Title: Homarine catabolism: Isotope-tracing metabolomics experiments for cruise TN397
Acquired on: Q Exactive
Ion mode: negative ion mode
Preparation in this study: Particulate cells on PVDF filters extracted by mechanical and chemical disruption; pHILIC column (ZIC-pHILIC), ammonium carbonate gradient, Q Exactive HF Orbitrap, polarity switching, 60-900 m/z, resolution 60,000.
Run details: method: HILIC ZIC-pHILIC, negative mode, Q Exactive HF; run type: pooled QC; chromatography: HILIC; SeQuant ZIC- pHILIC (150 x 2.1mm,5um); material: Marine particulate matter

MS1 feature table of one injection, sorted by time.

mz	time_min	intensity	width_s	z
171.067	7.56	5.1e5	4	-
135.067	7.56	4.9e5	4	-
175.062	7.56	4.6e5	4	-
66.009	7.56	4.6e5	4	-
138.066	7.56	3.3e5	4	-
172.062	7.56	3.1e5	5	-
177.078	7.56	2.7e5	4	-
133.040	7.56	2.5e5	6	-
189.078	7.56	2.4e5	4	-
160.062	7.56	2.4e5	5	-
119.024	7.56	2.3e5	5	-
161.046	7.56	2.2e5	4	-
174.078	7.56	1.9e5	7	-
135.055	7.56	1.8e5	5	-
84.019	7.56	1.8e5	11	-
202.073	7.56	1.7e5	5	-
133.059	7.56	1.7e5	6	-
198.078	7.56	1.6e5	5	-
98.035	7.56	1.5e5	7	-
164.082	7.56	1.3e5	3	-
216.089	7.56	1.3e5	4	-
184.062	7.56	1.3e5	5	-
188.093	7.56	1.2e5	5	-
201.078	7.56	1.1e5	5	-
117.045	7.56	6.4e4	20	-
61.027	7.60	9.6e4	18	-
117.091	7.60	7.1e4	15	-
85.003	7.60	5.9e4	10	-
94.037	7.60	4.5e4	8	-
162.041	7.61	2.4e5	21	-
155.082	7.61	6.2e4	17	-
337.907	7.61	4.9e4	9	-
61.001	7.63	5.1e5	7	-
82.960	7.64	5.5e4	35	-
61.222	7.64	5.0e4	7	-
98.966	7.66	3.5e5	179	-
146.045	7.66	1.0e5	11	-
61.006	7.66	6.6e4	17	-
158.072	7.66	6.0e4	12	-
61.004	7.67	8.8e4	37	-
103.039	7.67	4.7e4	20	-
161.046	7.69	8.8e4	11	-
164.046	7.69	6.6e4	14	-
194.905	7.69	4.8e4	15	-
122.035	7.70	2.9e5	11	-
185.083	7.70	1.2e5	10	-
156.056	7.70	1.1e5	7	-
225.089	7.70	1.0e5	6	-
179.057	7.70	7.3e4	7	-
235.953	7.70	5.7e4	13	-
188.057	7.70	5.7e4	5	-
155.036	7.70	5.5e4	18	-
143.035	7.70	5.4e4	9	-
239.106	7.70	4.4e4	10	-
154.947	7.72	1.1e5	15	-
180.052	7.72	8.8e4	14	-
173.957	7.73	4.5e4	13	-
150.016	7.75	5.1e4	8	-
122.071	7.76	5.7e4	12	-
172.957	7.78	3.2e5	18	-
170.996	7.78	1.0e5	16	-
302.001	7.78	9.8e4	13	-
211.912	7.78	4.6e4	9	-
129.038	7.79	2.4e5	14	-
208.110	7.79	9.3e4	17	-
117.045	7.79	4.7e4	8	-
95.975	7.81	9.0e4	29	-
203.082	7.82	1.1e5	9	-
235.121	7.87	5.0e4	7	-
112.014	7.88	5.7e4	11	-
107.049	7.88	4.9e4	27	-
110.024	7.90	5.7e4	14	-
94.004	7.90	5.4e4	13	-
203.093	7.90	4.7e4	6	-
122.035	7.91	2.2e5	6	-
164.035	7.91	4.7e4	14	-
68.024	7.91	4.6e4	13	-
239.140	7.93	4.8e4	14	-
100.985	7.94	1.1e5	82	-
135.067	7.96	2.2e5	4	-
200.094	7.96	1.4e5	8	-
158.046	7.96	1.3e5	13	-
95.060	7.96	8.3e4	16	-
117.019	7.96	4.9e4	5	-
61.998	7.97	1.2e5	66	-
102.055	7.99	2.1e5	207	-
63.999	8.03	1.0e5	51	-
228.070	8.03	7.4e4	21	-
78.966	8.03	5.5e4	39	-
129.030	8.03	5.1e4	10	-
168.049	8.05	1.4e5	191	-
197.995	8.06	2.1e5	10	-
279.920	8.06	9.5e4	10	-
195.998	8.08	2.7e5	9	-
277.922	8.08	2.1e5	7	-
275.924	8.08	8.0e4	7	-
138.022	8.10	6.5e4	19	-
78.931	8.11	8.8e4	8	-
80.902	8.14	1.1e5	34	-
266.090	8.15	1.2e5	14	-
88.003	8.15	1.0e5	11	-
135.067	8.17	5.2e5	6	-
108.019	8.17	5.0e5	5	-
111.055	8.17	4.8e5	4	-
97.040	8.17	4.5e5	18	-
162.067	8.17	4.3e5	4	-
138.066	8.17	4.0e5	5	-
146.072	8.17	3.9e5	5	-
173.083	8.17	3.8e5	4	-
186.078	8.17	3.8e5	4	-
108.056	8.17	3.7e5	5	-
160.062	8.17	3.6e5	8	-
172.062	8.17	3.5e5	6	-
177.078	8.17	3.5e5	6	-
149.046	8.17	3.3e5	9	-
134.071	8.17	3.2e5	6	-
189.078	8.17	3.1e5	4	-
144.056	8.17	3.1e5	10	-
172.957	8.17	3.0e5	6	-
121.040	8.17	2.9e5	4	-
119.024	8.17	2.8e5	5	-
96.056	8.17	2.6e5	5	-
133.040	8.17	2.5e5	7	-
113.035	8.17	2.3e5	11	-
135.055	8.17	2.3e5	5	-
116.024	8.17	2.3e5	6	-
94.029	8.17	2.2e5	5	-
198.078	8.17	2.2e5	6	-
84.019	8.17	2.1e5	13	-
96.959	8.17	2.0e5	6	-
96.008	8.17	1.9e5	11	-
160.051	8.17	1.8e5	9	-
202.073	8.17	1.7e5	17	-
61.036	8.17	1.6e5	11	-
123.019	8.17	1.5e5	16	-
165.078	8.17	1.5e5	6	-
117.019	8.17	1.5e5	7	-
146.035	8.17	1.5e5	24	-
173.046	8.17	1.5e5	11	-
188.093	8.17	1.3e5	8	-
137.046	8.17	1.3e5	17	-
135.030	8.17	9.5e4	21	-
78.905	8.17	9.2e4	6	-
101.035	8.17	9.0e4	20	-
85.040	8.17	7.1e4	8	-
61.001	8.19	4.6e5	9	-
182.824	8.19	4.1e5	34	-
267.074	8.19	4.0e5	17	-
80.903	8.19	9.0e4	8	-
123.903	8.20	5.9e4	8	-
61.998	8.22	1.4e5	64	-
162.840	8.22	1.1e5	12	-
178.844	8.23	3.8e5	42	-
61.115	8.23	3.3e5	52	-
180.826	8.23	1.8e5	38	-
301.683	8.23	1.2e5	25	-
303.681	8.23	1.2e5	21	-
173.092	8.23	7.6e4	14	-
160.842	8.25	2.1e5	24	-
177.869	8.25	6.4e4	8	-
138.022	8.25	5.5e4	8	-
184.822	8.26	1.7e5	35	-
107.037	8.26	9.7e4	52	-
78.905	8.26	8.5e4	15	-
158.844	8.26	8.5e4	29	-
180.842	8.28	3.7e5	44	-
110.035	8.28	3.4e5	26	-
264.737	8.28	1.6e5	23	-
94.913	8.28	1.3e5	27	-
127.050	8.28	1.0e5	12	-
164.082	8.28	8.7e4	15	-
222.765	8.28	5.3e4	5	-
98.035	8.29	1.3e5	22	-
133.059	8.29	1.1e5	7	-
61.027	8.31	1.4e5	64	-
78.905	8.31	8.2e4	14	-
76.003	8.33	1.5e5	9	-
218.896	8.33	9.7e4	29	-
100.003	8.33	6.8e4	9	-
61.001	8.34	4.7e5	9	-
225.089	8.34	1.0e5	16	-
174.078	8.34	9.4e4	10	-
80.902	8.34	9.0e4	19	-
94.004	8.34	8.8e4	10	-
185.083	8.34	8.1e4	13	-
256.236	8.34	7.5e4	46	-
76.987	8.36	4.2e5	5	-
161.083	8.36	1.2e5	10	-
79.029	8.36	6.9e4	9	-
152.995	8.38	1.8e5	11	-
301.889	8.38	1.8e5	13	-
262.739	8.38	1.2e5	22	-
88.003	8.38	8.5e4	62	-
213.089	8.38	8.2e4	9	-
284.268	8.38	7.7e4	9	-
80.930	8.38	6.7e4	9	-
142.040	8.38	6.0e4	9	-
156.997	8.39	9.3e4	8	-
78.931	8.39	6.1e4	12	-
157.012	8.39	6.0e4	5	-
226.898	8.39	5.3e4	11	-
122.035	8.41	3.7e5	8	-
119.060	8.41	1.4e5	12	-
61.036	8.41	1.2e5	18	-
201.078	8.41	9.5e4	14	-
240.992	8.41	7.9e4	7	-
61.043	8.41	6.5e4	31	-
117.019	8.41	6.5e4	8	-
61.005	8.42	1.0e5	14	-
95.060	8.42	8.0e4	10	-
290.007	8.46	1.0e5	26	-
154.087	8.47	4.9e4	12	-
61.037	8.49	8.1e4	8	-
143.070	8.49	5.4e4	12	-
133.059	8.49	4.7e4	9	-
123.947	8.50	6.0e4	15	-
140.046	8.52	5.6e4	7	-
115.029	8.52	4.8e4	7	-
305.680	8.53	6.9e4	33	-
112.039	8.53	5.7e4	5	-
303.887	8.55	2.3e5	20	-
82.960	8.55	9.5e4	24	-
112.998	8.56	1.7e5	25	-
96.984	8.56	1.1e5	60	-
255.882	8.56	9.0e4	38	-
93.020	8.56	8.8e4	17	-
112.014	8.56	8.4e4	23	-
157.011	8.56	8.3e4	11	-
87.019	8.56	6.7e4	57	-
184.062	8.56	6.5e4	6	-
157.015	8.58	4.9e5	36	-
136.039	8.58	1.3e5	13	-
174.906	8.58	1.2e5	15	-
176.904	8.58	1.2e5	34	-
292.005	8.58	7.9e4	15	-
256.879	8.58	7.1e4	11	-
356.876	8.58	6.2e4	14	-
151.039	8.58	5.1e4	7	-
158.007	8.59	3.1e5	32	-
115.050	8.59	4.5e4	7	-
92.049	8.61	1.3e5	45	-
210.059	8.63	1.6e5	17	-
117.018	8.63	7.1e4	17	-
253.884	8.64	9.9e4	41	-
358.874	8.64	6.0e4	8	-
228.070	8.64	5.6e4	29	-
74.993	8.66	2.3e5	87	-
330.862	8.66	9.9e4	38	-
61.005	8.67	9.0e4	10	-
105.018	8.67	8.7e4	12	-
94.913	8.67	7.0e4	8	-
137.046	8.67	4.8e4	15	-
129.030	8.67	4.6e4	24	-
122.035	8.69	2.7e5	22	-
90.970	8.69	2.0e5	51	-
214.080	8.69	1.1e5	38	-
165.019	8.69	7.2e4	38	-
93.000	8.69	5.4e4	16	-
116.034	8.69	4.7e4	9	-
116.071	8.70	2.1e5	24	-
141.001	8.70	1.1e5	37	-
110.024	8.70	6.5e4	8	-
129.055	8.70	5.6e4	7	-
154.087	8.70	4.6e4	17	-
96.976	8.72	3.9e5	287	-
115.039	8.72	1.1e5	105	-
154.947	8.72	7.0e4	21	-
140.046	8.72	6.3e4	8	-
61.004	8.72	5.7e4	36	-
225.089	8.72	4.6e4	9	-
242.078	8.73	7.6e4	13	-
332.860	8.75	9.7e4	22	-
300.009	8.75	6.1e4	20	-
172.957	8.76	2.2e5	18	-
71.013	8.76	8.6e4	49	-
91.039	8.76	7.3e4	17	-
115.003	8.76	4.6e4	16	-
123.902	8.78	4.7e4	17	-
180.052	8.79	1.4e5	15	-
61.017	8.81	3.2e5	15	-
284.268	8.86	4.7e4	16	-
178.037	8.87	5.8e4	13	-
96.911	8.87	4.8e4	7	-
61.037	8.89	5.6e4	14	-
95.060	8.89	4.9e4	8	-
76.987	8.90	4.0e5	5	-
177.078	8.90	1.7e5	6	-
101.023	8.90	1.2e5	24	-
133.040	8.90	1.1e5	6	-
160.097	8.90	8.1e4	12	-
79.029	8.90	6.6e4	7	-
148.051	8.92	5.3e5	5	-
134.035	8.92	5.2e5	5	-
136.051	8.92	5.0e5	6	-
163.062	8.92	4.5e5	5	-
130.040	8.92	4.4e5	5	-
118.040	8.92	4.3e5	5	-
122.035	8.92	4.1e5	6	-
171.067	8.92	4.0e5	5	-
157.051	8.92	3.9e5	5	-
90.009	8.92	3.7e5	5	-
124.051	8.92	3.7e5	5	-
110.035	8.92	3.6e5	12	-
159.067	8.92	3.4e5	6	-
147.067	8.92	3.3e5	6	-
108.019	8.92	3.2e5	5	-
175.061	8.92	3.1e5	14	-
97.040	8.92	2.6e5	14	-
162.067	8.92	2.3e5	5	-
69.008	8.92	2.0e5	5	-
149.046	8.92	2.0e5	6	-
160.062	8.92	1.9e5	3	-
125.035	8.92	1.8e5	9	-
116.024	8.92	1.8e5	5	-
134.071	8.92	1.8e5	4	-
111.019	8.92	1.7e5	16	-
135.067	8.92	1.7e5	7	-
161.046	8.92	1.7e5	6	-
144.056	8.92	1.7e5	4	-
172.062	8.92	1.6e5	5	-
200.094	8.92	1.5e5	7	-
146.072	8.92	1.5e5	6	-
198.078	8.92	1.5e5	5	-
104.024	8.92	1.4e5	4	-
135.055	8.92	1.4e5	4	-
140.046	8.92	1.4e5	5	-
216.089	8.92	1.3e5	5	-
152.046	8.92	1.3e5	6	-
119.024	8.92	1.2e5	7	-
190.073	8.92	1.2e5	10	-
184.062	8.92	1.1e5	10	-
72.992	8.92	1.1e5	7	-
164.046	8.92	9.5e4	8	-
109.051	8.92	9.0e4	5	-
110.043	8.92	8.9e4	19	-
110.024	8.92	8.8e4	4	-
123.019	8.92	7.8e4	7	-
139.050	8.92	7.8e4	5	-
119.060	8.92	7.8e4	17	-
183.067	8.92	7.7e4	5	-
201.078	8.92	7.7e4	11	-
151.062	8.92	7.2e4	30	-
100.003	8.92	7.1e4	16	-
142.040	8.92	6.8e4	6	-
203.093	8.92	6.7e4	11	-
112.039	8.92	6.6e4	22	-
143.035	8.92	6.4e4	9	-
242.104	8.92	6.0e4	38	-
193.073	8.92	5.6e4	8	-
126.030	8.92	5.0e4	9	-
117.091	8.93	4.8e4	17	-
132.867	8.96	7.0e4	52	-
169.833	8.98	7.4e4	27	-
133.015	8.99	7.1e4	12	-
215.010	8.99	5.5e4	16	-
135.970	9.01	6.6e4	37	-
167.836	9.02	6.3e4	30	-
130.956	9.04	3.0e5	42	-
61.027	9.04	8.2e4	34	-
186.018	9.04	6.3e4	8	-
232.950	9.04	5.6e4	12	-
61.005	9.04	5.3e4	6	-
270.112	9.05	5.4e4	12	-
78.966	9.05	4.5e4	22	-
74.961	9.07	5.1e4	49	-
174.067	9.08	4.8e4	27	-
129.055	9.08	4.6e4	17	-
153.030	9.10	4.5e4	7	-
66.009	9.11	2.9e5	14	-
93.008	9.11	2.5e5	28	-
108.019	9.11	2.1e5	12	-
84.019	9.11	1.6e5	6	-
76.003	9.11	7.9e4	12	-
165.078	9.11	6.7e4	12	-
256.060	9.11	6.5e4	23	-
120.019	9.11	6.3e4	30	-
133.051	9.13	5.3e5	7	-
131.035	9.13	4.6e5	7	-
61.001	9.13	4.5e5	22	-
163.062	9.13	4.4e5	8	-
148.051	9.13	4.4e5	10	-
118.040	9.13	4.3e5	6	-
122.035	9.13	4.1e5	8	-
171.067	9.13	3.2e5	12	-
110.035	9.13	2.9e5	28	-
159.067	9.13	2.9e5	9	-
90.009	9.13	2.6e5	8	-
147.067	9.13	2.3e5	13	-
186.078	9.13	2.2e5	9	-
177.078	9.13	1.7e5	8	-
146.071	9.13	1.7e5	8	-
189.078	9.13	1.6e5	6	-
172.062	9.13	1.6e5	6	-
121.040	9.13	1.6e5	9	-
138.066	9.13	1.5e5	12	-
162.067	9.13	1.5e5	10	-
202.073	9.13	1.5e5	5	-
144.056	9.13	1.5e5	9	-
135.067	9.13	1.5e5	5	-
187.062	9.13	1.4e5	5	-
